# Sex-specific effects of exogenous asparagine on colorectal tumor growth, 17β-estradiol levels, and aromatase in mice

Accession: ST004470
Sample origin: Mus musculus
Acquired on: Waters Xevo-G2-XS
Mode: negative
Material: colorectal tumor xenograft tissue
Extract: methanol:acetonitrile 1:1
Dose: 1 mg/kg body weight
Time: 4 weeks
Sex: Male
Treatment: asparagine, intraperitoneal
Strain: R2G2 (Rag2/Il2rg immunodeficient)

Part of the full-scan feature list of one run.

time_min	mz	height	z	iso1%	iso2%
1.98	983.593	8.1e2	-	-	-
1.98	980.578	7.4e2	-	-	-
1.99	952.607	1.2e3	-	-	-
1.99	973.585	1.2e3	-	-	-
1.99	1006.596	9.8e2	-	-	-
1.99	809.515	8.5e2	-	-	-
1.99	1032.600	7.5e2	-	-	-
1.99	760.540	2.2e3	1	59	-
1.99	849.591	2.1e3	-	-	-
1.99	948.584	1.7e3	-	-	-
1.99	928.608	1.5e3	-	-	-
1.99	887.566	1.4e3	-	-	-
1.99	959.589	1.3e3	-	-	-
1.99	227.200	1.3e3	-	-	-
1.99	199.168	1.1e3	-	-	-
1.99	863.580	1.0e3	-	-	-
1.99	141.090	9.8e2	-	-	-
2.00	871.580	3.2e3	-	-	-
2.00	890.591	1.9e3	-	-	-
2.00	990.642	1.8e3	1	56	-
2.00	926.608	1.8e3	-	-	-
2.00	946.599	1.7e3	-	-	-
2.00	797.568	9.4e2	-	-	-
2.00	1008.595	8.9e2	-	-	-
2.00	830.696	8.7e2	-	-	-
2.00	984.594	3.3e3	1	57	-
2.00	988.624	3.2e3	-	-	-
2.00	986.609	3.0e3	1	61	-
2.00	922.609	2.0e3	-	-	-
2.00	967.637	1.9e3	1	77	-
2.00	899.571	1.5e3	-	-	-
2.00	165.053	1.4e3	-	-	-
2.00	381.056	1.3e3	-	-	-
2.00	823.561	1.2e3	-	-	-
2.00	923.578	1.2e3	-	-	-
2.00	1012.625	1.1e3	-	-	-
2.00	1030.613	8.8e2	-	-	-
2.00	710.471	8.3e2	-	-	-
2.00	1028.587	8.1e2	-	-	-
2.01	860.569	1.6e3	-	-	-
2.01	861.553	1.0e3	-	-	-
2.01	978.631	1.0e3	-	-	-
2.01	950.587	1.6e3	-	-	-
2.01	862.588	1.6e3	-	-	-
2.01	944.587	1.6e3	-	-	-
2.01	920.596	1.5e3	-	-	-
2.01	949.595	1.2e3	-	-	-
2.01	998.615	8.5e2	-	-	-
2.01	1030.598	8.2e2	1	83	-
2.02	900.590	2.2e3	-	-	-
2.02	247.020	1.6e3	-	-	-
2.02	261.035	1.4e3	-	-	-
2.02	255.085	1.2e3	-	-	-
2.02	784.585	9.7e2	-	-	-
2.02	225.112	8.9e2	-	-	-
2.02	980.668	8.8e2	-	-	-
2.02	1038.807	8.8e2	-	-	-
2.02	297.148	8.7e2	-	-	-
2.02	1047.609	8.6e2	-	-	-
2.02	1005.593	7.7e2	-	-	-
2.03	185.079	3.5e3	-	-	-
2.03	916.622	3.2e3	1	55	-
2.03	884.587	2.5e3	-	-	-
2.03	902.597	2.5e3	-	-	-
2.03	886.575	2.2e3	-	-	-
2.03	942.642	2.2e3	-	-	-
2.03	834.599	2.1e3	-	-	-
2.03	989.628	1.9e3	-	-	-
2.03	972.601	1.2e3	-	-	-
2.03	956.571	1.2e3	-	-	-
2.03	757.554	1.1e3	-	-	-
2.03	1006.610	1.1e3	-	-	-
2.03	360.189	9.3e2	-	-	-
2.03	1000.615	9.3e2	-	-	-
2.04	285.096	2.8e3	-	-	-
2.04	860.587	1.9e3	-	-	-
2.04	129.054	1.8e3	-	-	-
2.04	915.610	1.8e3	-	-	-
2.04	885.570	1.5e3	-	-	-
2.04	171.064	1.4e3	-	-	-
2.04	802.707	1.3e3	-	-	-
2.04	236.059	1.1e3	-	-	-
2.04	464.275	8.1e2	-	-	-
2.04	1046.595	8.0e2	-	-	-
2.04	257.100	7.4e2	-	-	-
2.04	227.089	1.4e3	-	-	-
2.04	830.709	7.4e2	-	-	-
2.05	940.624	5.1e3	-	-	-
2.05	966.637	3.9e3	-	-	-
2.05	918.637	1.9e3	-	-	-
2.05	192.032	1.5e3	-	-	-
2.05	903.607	1.4e3	-	-	-
2.05	897.589	1.3e3	-	-	-
2.05	1020.580	9.4e2	1	88	-
2.05	695.462	9.3e2	-	-	-
2.05	211.097	9.0e2	-	-	-
2.05	107.049	5.5e3	-	-	-
2.05	195.085	5.4e3	-	-	-
2.05	159.100	3.7e3	-	-	-
2.05	391.304	3.4e3	1	23	-
2.05	229.071	3.4e3	-	-	-
2.05	417.319	2.7e3	1	28	-
2.05	697.476	2.7e3	-	-	-
2.05	893.617	2.2e3	-	-	-
2.05	935.579	2.2e3	-	-	-
2.05	419.336	2.2e3	-	-	-
2.05	954.654	2.0e3	-	-	-
2.05	293.176	1.8e3	-	-	-
2.05	922.591	1.7e3	1	66	109
2.05	280.232	1.6e3	-	-	-
2.05	415.302	1.2e3	-	-	-
2.05	757.565	1.2e3	-	-	-
2.05	943.646	1.1e3	-	-	-
2.05	710.464	1.0e3	-	-	-
2.05	861.590	1.0e3	-	-	-
2.05	370.076	8.7e2	-	-	-
2.05	287.219	8.6e2	-	-	-
2.05	269.247	8.2e2	-	-	-
2.05	337.089	7.6e2	-	-	-
2.06	191.018	2.9e3	-	-	-
2.06	802.718	2.7e3	-	-	-
2.06	882.588	2.2e3	-	-	-
2.06	287.074	1.5e3	-	-	-
2.06	897.603	1.5e3	-	-	-
2.06	1004.580	1.2e3	1	63	-
2.06	781.574	1.1e3	-	-	-
2.06	273.094	9.0e2	-	-	-
2.06	315.106	4.1e3	1	20	-
2.06	873.594	2.9e3	-	-	-
2.06	313.164	2.4e3	1	22	-
2.06	173.007	2.4e3	-	-	-
2.06	941.635	2.0e3	-	-	-
2.06	953.637	1.2e3	-	-	-
2.06	178.096	1.1e3	-	-	-
2.06	528.273	9.1e2	-	-	-
2.06	124.970	8.7e2	-	-	-
2.07	898.570	2.9e3	-	-	-
2.07	249.078	1.8e3	-	-	-
2.07	271.138	1.6e3	-	-	-
2.07	954.664	1.5e3	-	-	-
2.07	943.636	1.1e3	-	-	-
2.07	1006.591	1.0e3	-	-	-
2.07	919.643	1.0e3	-	-	-
2.07	1072.665	7.5e2	-	-	-
2.07	867.578	2.5e3	-	-	-
2.07	967.646	1.7e3	-	-	-
2.07	945.588	1.1e3	-	-	-
2.07	279.123	1.1e3	-	-	-
2.07	297.151	9.2e2	-	-	-
2.07	215.091	8.4e2	-	-	-
2.07	163.038	8.0e2	-	-	-
2.07	360.189	7.5e2	-	-	-
2.08	113.059	4.1e3	-	-	-
2.08	914.610	3.6e3	-	-	-
2.08	934.577	3.5e3	-	-	-
2.08	284.267	1.5e3	-	-	-
2.08	985.602	1.3e3	-	-	-
2.08	976.616	1.2e3	-	-	-
2.08	507.276	9.8e2	-	-	-
2.08	913.592	2.1e3	-	-	-
2.08	952.642	1.8e3	1	53	-
2.08	181.038	1.4e3	-	-	-
2.08	727.006	1.1e3	-	-	-
2.08	190.034	1.1e3	-	-	-
2.08	951.612	8.6e2	-	-	-
2.08	236.059	8.4e2	-	-	-
2.08	696.477	7.9e2	-	-	-
2.08	794.025	7.8e2	-	-	-
2.09	228.157	3.8e3	-	-	-
2.09	135.065	3.8e3	-	-	-
2.09	974.595	1.2e3	-	-	-
2.09	972.625	1.2e3	-	-	-
2.09	1010.617	8.4e2	-	-	-
2.09	858.600	3.8e3	-	-	-
2.09	216.999	3.2e3	-	-	-
2.09	497.165	2.4e3	1	29	-
2.09	758.567	1.6e3	-	-	-
2.09	909.568	1.6e3	-	-	-
2.09	895.582	1.6e3	-	-	-
2.09	1006.605	9.6e2	-	-	-
2.09	803.676	7.7e2	-	-	-
2.09	1048.608	7.6e2	-	-	-
2.10	834.591	2.5e3	-	-	-
2.10	756.552	2.4e3	-	-	-
2.10	144.010	1.9e3	-	-	-
2.10	946.576	1.7e3	-	-	-
2.10	811.574	1.5e3	-	-	-
2.10	255.085	1.4e3	-	-	-
2.10	949.592	1.1e3	-	-	-
2.10	329.229	7.7e2	-	-	-
2.10	528.270	1.2e3	-	-	-
2.10	1018.602	7.7e2	-	-	-
2.11	912.590	4.2e3	1	55	-
2.11	802.707	2.2e3	-	-	-
2.11	671.461	1.9e3	-	-	-
2.11	736.487	1.7e3	-	-	-
2.11	932.572	1.5e3	-	-	-
2.11	781.559	1.3e3	-	-	-
2.11	273.097	8.4e2	-	-	-
2.11	911.582	4.0e3	-	-	-
2.11	908.565	3.2e3	-	-	-
2.11	886.587	2.5e3	-	-	-
2.11	859.590	2.1e3	-	-	-
2.11	942.629	1.6e3	-	-	-
2.11	290.032	1.6e3	-	-	-
2.11	808.581	1.5e3	-	-	-
2.11	731.542	1.0e3	-	-	-
2.11	1022.579	9.2e2	-	-	-
2.12	725.497	6.4e3	-	-	-
2.12	605.403	2.1e3	-	-	-
2.12	241.068	1.9e3	-	-	-
2.12	730.564	1.9e3	-	-	-
2.12	893.622	1.5e3	-	-	-
2.12	804.727	1.5e3	-	-	-
2.12	945.583	1.1e3	-	-	-
2.12	1004.586	1.0e3	-	-	-
2.12	991.643	8.0e2	-	-	-
2.12	188.001	2.5e3	-	-	-
2.12	888.592	2.3e3	-	-	-
2.12	930.565	1.6e3	1	73	-
2.12	507.269	1.1e3	-	-	-
2.12	959.592	9.4e2	-	-	-
2.12	699.976	8.8e2	-	-	-
2.12	334.130	8.0e2	-	-	-
2.13	881.599	1.5e3	-	-	-
2.13	861.602	1.2e3	-	-	-
2.13	757.563	1.1e3	-	-	-
2.13	227.197	9.3e2	-	-	-
2.13	912.594	4.2e3	-	-	-
2.13	203.090	1.8e3	-	-	-
2.13	506.285	1.3e3	-	-	-
2.13	1020.587	8.2e2	-	-	-
2.14	131.069	6.3e3	-	-	-
2.14	823.569	1.4e3	-	-	-
2.14	606.406	9.2e2	-	-	-
2.15	884.562	2.9e3	-	-	-
2.15	958.581	1.6e3	-	-	-
2.15	967.651	1.4e3	-	-	-
2.15	901.585	1.3e3	-	-	-
2.15	956.577	1.2e3	-	-	-
2.15	973.592	9.2e2	-	-	-
2.15	226.010	8.1e2	-	-	-
2.15	1000.605	7.8e2	-	-	-
2.15	504.271	7.3e2	-	-	-
2.15	869.575	3.4e3	-	-	-
2.15	898.581	3.0e3	-	-	-
2.15	710.470	1.3e3	-	-	-
2.15	951.617	9.5e2	-	-	-
2.15	1032.610	8.0e2	-	-	-
2.15	981.603	7.3e2	-	-	-
2.16	872.595	5.8e3	-	-	-
2.16	795.560	4.4e3	-	-	-
2.16	874.603	3.0e3	-	-	-
2.16	900.595	2.6e3	-	-	-
2.16	187.008	1.7e3	-	-	-
2.16	927.612	1.0e3	-	-	-
2.16	210.094	8.8e2	-	-	-
2.16	206.012	8.5e2	-	-	-
2.16	704.544	7.7e2	-	-	-
2.16	508.300	7.6e2	-	-	-
2.16	870.586	6.8e3	-	-	-
2.16	945.565	1.4e3	-	-	-
2.16	284.264	1.3e3	-	-	-
2.16	227.200	1.2e3	-	-	-
2.16	990.631	1.1e3	-	-	-
2.16	1006.596	8.9e2	-	-	-
2.16	1010.604	8.2e2	-	-	-
2.16	992.656	7.3e2	-	-	-
2.17	796.574	2.5e3	-	-	-
2.17	1046.598	8.0e2	-	-	-
2.17	763.520	4.2e3	-	-	-
2.17	989.628	1.1e3	-	-	-
2.17	959.577	8.9e2	-	-	-
2.17	687.481	8.2e2	-	-	-
2.17	759.569	7.9e2	-	-	-
2.17	645.451	7.2e2	-	-	-
2.18	719.537	2.3e3	-	-	-
2.18	924.597	1.8e3	-	-	-
2.18	904.579	1.5e3	-	-	-
2.18	761.543	1.3e3	-	-	-
2.18	606.404	7.9e2	-	-	-
2.18	1040.817	7.6e2	-	-	-
2.18	873.599	3.3e3	-	-	-
2.18	896.583	2.5e3	-	-	-
2.18	282.251	2.1e3	-	-	-
2.18	726.997	1.7e3	-	-	-
2.18	226.996	1.3e3	-	-	-
2.18	968.594	1.1e3	1	69	-
2.19	822.569	4.2e3	-	-	-
2.19	828.689	8.9e2	-	-	-
2.19	955.580	8.2e2	-	-	-
2.19	996.602	7.6e2	-	-	-
2.19	886.577	2.2e3	1	65	-
2.19	226.010	8.2e2	-	-	-
2.20	824.554	4.3e3	-	-	-
2.20	948.590	1.6e3	-	-	-
2.20	950.606	1.4e3	-	-	-
2.20	921.568	1.2e3	-	-	-
2.20	216.999	3.9e3	-	-	-
2.20	948.580	1.8e3	-	-	-
2.20	956.590	1.3e3	-	-	-
2.20	972.589	1.2e3	-	-	-
2.21	197.030	1.7e3	-	-	-
2.21	947.582	1.5e3	-	-	-
2.21	823.581	1.4e3	-	-	-
2.21	994.604	8.6e2	-	-	-
2.21	217.002	4.6e3	-	-	-
2.21	712.983	2.5e3	1	57	21
2.21	202.985	2.4e3	-	-	-
2.21	796.556	2.4e3	-	-	-
2.21	467.312	2.3e3	-	-	-
2.21	930.579	1.7e3	-	-	-
2.21	284.267	1.4e3	-	-	-
2.21	974.602	1.4e3	-	-	-
2.21	699.976	1.2e3	-	-	-
2.21	287.112	1.0e3	-	-	-
2.21	785.510	8.1e2	-	-	-
2.21	1004.585	7.8e2	-	-	-
2.21	269.247	7.7e2	-	-	-
2.22	915.584	1.4e3	-	-	-
2.22	931.566	1.2e3	-	-	-
2.22	925.586	1.1e3	-	-	-
2.22	209.102	1.0e3	-	-	-
2.22	249.078	1.0e3	-	-	-
2.22	784.589	9.6e2	-	-	-
2.22	746.633	8.0e2	-	-	-
2.22	738.997	7.7e2	-	-	-
2.22	802.718	2.1e3	-	-	-
2.22	886.589	2.1e3	-	-	-
2.22	932.573	1.7e3	-	-	-
2.22	309.171	1.2e3	-	-	-
2.22	952.603	1.1e3	-	-	-
2.23	893.591	1.9e3	-	-	-
2.23	926.590	1.7e3	-	-	-
2.23	901.584	1.6e3	-	-	-
2.23	185.044	1.1e3	-	-	-
2.23	973.606	9.6e2	-	-	-
2.23	731.571	9.0e2	-	-	-
2.23	675.516	7.6e2	-	-	-
2.23	1038.801	7.3e2	-	-	-
2.23	928.587	1.5e3	-	-	-
2.23	233.154	1.4e3	-	-	-
2.23	954.593	1.2e3	-	-	-
2.23	970.607	1.1e3	-	-	-
2.23	971.597	9.2e2	-	-	-
2.23	995.616	8.1e2	-	-	-
2.24	898.570	5.2e3	1	54	-
2.24	798.544	3.0e3	-	-	-
2.24	756.572	2.2e3	-	-	-
2.24	922.576	2.1e3	-	-	-
2.24	903.590	1.8e3	-	-	-
2.24	927.579	1.1e3	-	-	-
2.24	224.023	9.9e2	-	-	-
2.24	957.578	9.6e2	-	-	-
2.24	140.033	7.6e2	-	-	-
2.24	860.579	4.8e3	1	57	-
2.24	795.555	4.3e3	-	-	-
2.24	900.581	3.4e3	-	-	-
2.24	944.601	1.5e3	-	-	-
2.24	905.595	1.3e3	-	-	-
2.24	188.970	1.2e3	-	-	-
2.24	527.356	1.0e3	-	-	-
2.24	978.586	9.0e2	-	-	-
2.25	837.581	6.8e3	-	-	-
2.25	862.590	4.6e3	-	-	-
2.25	950.591	1.4e3	-	-	-
2.25	987.619	8.0e2	-	-	-
2.26	902.588	3.1e3	-	-	-
2.26	904.599	2.3e3	1	57	-
2.26	984.609	1.3e3	-	-	-
2.26	982.600	1.1e3	-	-	-
2.26	925.593	1.0e3	-	-	-
2.26	1006.617	9.2e2	-	-	-
2.26	989.618	9.0e2	-	-	-
2.26	953.583	8.9e2	-	-	-
2.26	1016.656	7.3e2	-	-	-
2.26	835.563	5.6e3	-	-	-
2.26	737.491	1.7e3	-	-	-
2.26	958.602	1.3e3	-	-	-
2.26	462.297	8.2e2	-	-	-
2.26	1010.620	7.9e2	-	-	-
2.26	1005.599	7.8e2	-	-	-
2.26	969.576	7.6e2	-	-	-
2.27	257.077	5.7e3	-	-	-
2.27	796.566	2.9e3	-	-	-
2.27	863.595	2.3e3	-	-	-
2.27	918.575	1.8e3	-	-	-
2.27	727.001	1.5e3	-	-	-
2.27	988.631	1.2e3	-	-	-
2.27	929.593	1.0e3	-	-	-
2.27	734.508	1.0e3	-	-	-
2.27	981.594	9.5e2	-	-	-
2.27	1007.604	7.9e2	-	-	-
2.27	918.585	1.8e3	1	73	-
2.27	437.288	1.5e3	-	-	-
2.27	921.582	1.4e3	-	-	-
2.27	917.577	1.4e3	-	-	-
2.27	952.602	1.2e3	-	-	-
2.27	968.587	1.2e3	-	-	-
2.27	990.645	7.6e2	-	-	-
